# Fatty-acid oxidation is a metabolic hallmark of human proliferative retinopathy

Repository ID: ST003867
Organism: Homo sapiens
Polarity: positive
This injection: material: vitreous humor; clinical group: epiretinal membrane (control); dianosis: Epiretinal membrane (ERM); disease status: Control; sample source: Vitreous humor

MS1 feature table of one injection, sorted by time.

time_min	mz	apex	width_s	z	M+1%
6.42	122.032	4.7e5	4	-	-
6.43	142.123	3.4e5	31	-	-
6.43	136.105	6.5e5	57	-	-
6.43	293.084	1.4e5	7	-	-
6.44	365.105	1.1e6	9	1	14
6.44	117.091	1.1e6	30	-	-
6.44	163.075	1.5e5	59	-	-
6.46	203.052	7.0e5	6	1	6
6.46	364.121	6.5e5	3	1	14
6.46	125.986	4.8e5	4	-	-
6.46	167.013	3.1e5	5	-	-
6.46	80.948	2.5e5	21	-	-
6.46	202.068	2.2e5	2	-	-
6.46	126.022	1.5e5	2	-	-
6.46	118.086	1.4e5	2	-	-
6.46	162.076	1.4e5	3	-	-
6.46	130.050	1.3e5	3	-	-
6.47	130.086	6.0e5	54	-	-
6.47	151.075	1.5e5	5	-	-
6.47	523.855	1.2e5	5	1	39
6.48	285.290	2.0e5	4	1	20
6.49	101.071	1.7e6	9	-	-
6.49	194.118	1.6e5	5	-	-
6.50	114.066	1.8e6	2	-	-
6.50	385.379	7.7e5	4	1	22
6.50	136.048	6.7e5	2	-	-
6.50	184.144	1.4e5	9	-	-
6.50	150.091	1.3e5	4	-	-
6.50	268.090	1.1e5	4	-	-
6.50	475.325	1.3e6	5	1	25
6.50	100.076	5.2e5	16	-	-
6.50	498.401	2.9e5	4	1	25
6.50	116.107	1.6e5	41	-	-
6.50	213.178	1.3e5	4	-	-
6.52	101.071	2.1e6	9	-	-
6.52	149.023	7.5e5	18	-	-
6.52	87.055	5.6e5	3	-	-
6.52	476.306	2.0e5	5	1	26
6.53	141.959	2.0e6	22	1	4
6.53	217.107	6.6e5	9	-	-
6.53	217.014	2.8e5	4	-	-
6.53	160.133	2.2e5	4	-	-
6.53	196.170	1.9e5	115	-	-
6.53	144.138	1.5e5	4	-	-
6.53	219.013	1.4e5	3	-	-
6.54	100.112	6.1e5	7	-	-
6.54	205.086	1.2e5	14	-	-
6.54	111.092	1.1e5	28	-	-
6.55	156.138	2.2e5	5	-	-
6.55	113.476	1.6e5	5	-	-
6.55	374.979	1.5e5	4	-	-
6.56	291.045	9.8e5	7	-	-
6.56	152.022	4.3e5	5	-	-
6.56	138.091	3.1e5	5	-	-
6.57	137.045	6.8e5	4	-	-
6.57	158.117	5.2e5	4	-	-
6.57	228.122	5.0e5	4	-	-
6.57	250.104	2.5e5	4	-	-
6.57	255.017	2.0e5	4	-	-
6.57	125.090	2.0e5	21	-	-
6.57	327.050	2.0e5	2	-	-
6.57	213.991	1.9e5	4	-	-
6.57	112.050	1.6e5	3	-	-
6.57	114.660	2.2e5	5	-	-
6.57	303.026	1.8e5	4	-	-
6.58	177.075	3.6e5	6	-	-
6.58	113.477	3.3e5	2	-	-
6.58	766.574	2.7e5	5	1	44
6.58	112.112	2.6e5	3	-	-
6.58	113.060	1.4e5	5	-	-
6.59	180.990	2.7e5	26	-	-
6.59	146.154	2.6e5	3	-	-
6.60	357.347	1.7e5	5	-	-
6.61	249.061	6.4e5	4	1	10
6.61	290.050	2.2e5	3	-	-
6.61	146.060	2.2e5	4	-	-
6.61	159.092	2.1e5	3	-	-
6.61	132.081	1.1e5	3	-	-
6.62	794.606	3.3e5	3	1	65
6.62	136.112	2.8e5	4	-	-
6.62	217.014	2.2e5	3	-	-
6.62	792.589	1.8e5	6	1	73
6.62	327.004	1.6e5	2	-	-
6.63	782.569	2.0e6	6	1	49
6.63	228.196	1.4e5	41	-	-
6.63	139.963	1.3e5	36	-	-
6.64	158.027	2.0e6	4	-	-
6.64	267.112	2.6e5	6	1	15
6.64	227.079	1.9e5	3	-	-
6.64	205.086	1.3e5	42	-	-
6.64	144.982	1.3e6	5	1	4
6.64	768.590	2.6e5	5	1	53
6.64	364.121	1.2e5	6	-	-
6.65	146.092	1.6e6	2	1	7
6.65	742.574	1.8e5	4	1	42
6.66	101.071	1.9e6	5	-	-
6.66	130.159	5.9e5	12	1	10
6.66	113.964	2.2e5	41	-	-
6.66	184.144	1.3e5	12	-	-
6.67	784.585	1.8e6	4	1	50
6.67	87.398	1.5e5	3	-	-
6.68	149.023	5.4e5	4	-	-
6.68	155.154	4.6e5	4	1	8
6.68	406.132	1.4e5	5	-	-
6.69	421.340	2.5e5	4	1	25
6.69	772.585	1.3e5	4	1	47
6.69	399.358	1.3e5	4	1	30
6.70	184.073	2.0e5	6	-	-
6.71	780.551	8.5e5	5	1	43
6.71	84.284	2.5e5	4	-	-
6.71	84.508	2.3e5	4	-	-
6.71	756.553	1.3e5	9	1	60
6.71	84.507	1.3e5	3	-	-
6.71	84.283	1.1e5	4	-	-
6.71	349.110	1.4e5	6	-	-
6.72	130.050	5.1e5	6	1	4
6.72	209.092	3.1e5	5	1	12
6.72	192.065	2.1e5	4	-	-
6.72	80.948	1.6e5	8	-	-
6.72	162.112	1.3e5	4	-	-
6.72	172.956	1.3e5	7	-	-
6.72	118.086	1.3e5	2	-	-
6.72	219.097	1.1e5	2	-	-
6.73	100.076	4.5e5	23	-	-
6.74	158.027	2.1e6	3	-	-
6.74	117.066	1.5e6	4	1	3
6.74	732.554	3.8e5	5	1	44
6.74	329.316	2.8e5	4	1	20
6.74	744.590	1.2e5	8	1	49
6.75	144.982	1.0e6	3	-	-
6.75	174.014	6.3e5	7	-	-
6.75	144.138	5.4e5	4	1	7
6.75	102.128	4.5e5	6	1	6
6.75	746.606	1.4e5	5	1	49
6.75	319.166	1.2e5	5	1	25
6.75	325.038	1.1e5	6	-	-
6.76	273.938	1.2e5	5	-	-
6.77	114.091	1.6e6	16	-	-
6.77	90.977	1.7e5	12	-	-
6.78	135.003	6.9e5	24	1	3
6.78	149.023	6.5e5	24	-	-
6.78	217.107	6.3e5	34	-	-
6.78	734.569	6.1e5	4	1	41
6.78	520.333	1.2e5	4	1	35
6.79	128.131	6.0e5	2	-	-
6.81	393.309	6.3e5	4	1	21
6.82	706.538	1.2e5	4	1	40
6.83	371.327	2.8e5	4	1	23
6.83	365.105	2.1e5	5	1	20
6.83	266.011	1.1e5	4	-	-
6.84	88.076	6.2e5	5	-	-
6.84	131.049	2.5e5	4	-	-
6.84	126.118	1.3e5	4	-	-
6.84	415.117	1.3e5	4	-	-
6.84	73.065	1.8e6	2	-	-
6.84	173.130	1.7e6	4	1	5
6.84	127.125	1.6e6	4	-	-
6.84	149.060	4.5e5	5	1	11
6.84	287.993	2.4e5	5	-	-
6.84	157.110	2.1e5	3	-	-
6.84	217.094	1.9e5	4	-	-
6.84	405.161	1.4e5	4	-	-
6.84	109.092	1.4e5	4	-	-
6.84	137.087	1.2e5	4	-	-
6.84	190.086	1.1e5	4	-	-
6.84	196.118	1.1e5	4	-	-
6.85	114.066	1.8e6	2	-	-
6.85	296.043	2.0e5	5	-	-
6.87	73.065	2.1e6	3	-	-
6.87	406.132	9.4e5	5	1	14
6.88	136.076	1.3e6	2	-	-
6.88	203.052	1.4e5	18	-	-
6.89	141.000	5.9e5	5	-	-
6.89	210.058	1.7e5	29	-	-
6.90	158.027	2.0e6	8	-	-
6.90	101.071	2.0e6	2	-	-
6.90	89.060	1.8e6	27	-	-
6.90	114.091	1.5e6	6	-	-
6.90	117.091	8.8e5	4	-	-
6.90	301.285	7.6e5	4	1	21
6.90	122.096	3.1e5	5	-	-
6.90	204.063	1.7e5	3	-	-
6.91	171.149	1.7e6	24	-	-
6.91	123.044	3.8e5	4	1	8
6.91	303.988	2.9e5	5	1	10
6.91	147.044	2.1e5	4	-	-
6.91	371.975	1.5e5	5	3	44
6.91	119.049	1.5e5	4	-	-
6.91	429.101	1.5e5	3	-	-
6.91	203.223	1.5e5	32	-	-
6.91	137.079	1.3e5	4	-	-
6.91	282.006	1.1e5	4	-	-
6.91	277.027	1.1e5	4	-	-
6.91	439.963	1.1e5	5	-	-
6.92	362.020	1.7e5	5	1	18
6.94	112.039	3.4e5	4	-	-
6.95	234.928	1.7e5	11	-	-
6.96	174.149	8.4e5	4	1	8
6.96	124.112	1.2e5	42	-	-
6.97	101.071	2.0e6	4	1	5
